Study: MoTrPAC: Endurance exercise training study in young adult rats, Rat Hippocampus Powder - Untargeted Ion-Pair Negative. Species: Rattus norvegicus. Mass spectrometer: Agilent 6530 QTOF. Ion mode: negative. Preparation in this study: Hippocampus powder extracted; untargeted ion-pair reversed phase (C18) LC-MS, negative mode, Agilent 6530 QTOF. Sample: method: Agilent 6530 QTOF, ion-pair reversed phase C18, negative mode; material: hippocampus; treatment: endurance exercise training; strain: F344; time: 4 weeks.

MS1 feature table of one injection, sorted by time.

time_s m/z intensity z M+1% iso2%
878 491.320 1.2e3 - - -
878 988.021 1.1e3 - - -
878 1006.031 1.1e3 - - -
878 1102.037 1.1e3 - - -
878 1071.017 9.5e2 - - -
878 968.019 8.9e2 - - -
879 623.335 3.7e3 1 43 -
879 730.292 3.4e3 - - -
879 955.445 1.6e3 - - -
879 960.188 1.5e3 - - -
879 512.308 1.5e3 - - -
879 1196.021 1.4e3 - - -
879 1046.016 1.1e3 1 75 -
879 787.598 1.1e3 - - -
879 560.144 1.1e3 - - -
879 578.367 1.0e3 - - -
879 1124.022 1.0e3 - - -
879 1101.028 9.2e2 - - -
880 1038.408 3.3e3 1 53 27
880 1124.390 1.7e3 - - -
880 545.270 1.6e3 - - -
880 991.999 1.4e3 - - -
880 1064.016 1.3e3 - - -
880 506.198 1.3e3 - - -
880 1096.030 1.3e3 - - -
880 558.430 1.1e3 - - -
881 422.230 3.2e3 - - -
881 931.462 2.5e3 1 53 -
881 227.202 2.5e3 - - -
881 475.174 1.8e3 - - -
881 497.314 1.7e3 - - -
881 1090.018 1.4e3 - - -
881 557.174 1.2e3 - - -
881 1168.026 1.1e3 - - -
881 1132.030 1.1e3 - - -
881 551.319 1.0e3 - - -
882 902.417 2.0e3 1 81 -
882 397.222 2.0e3 - - -
882 632.278 1.6e3 - - -
882 727.582 1.5e3 - - -
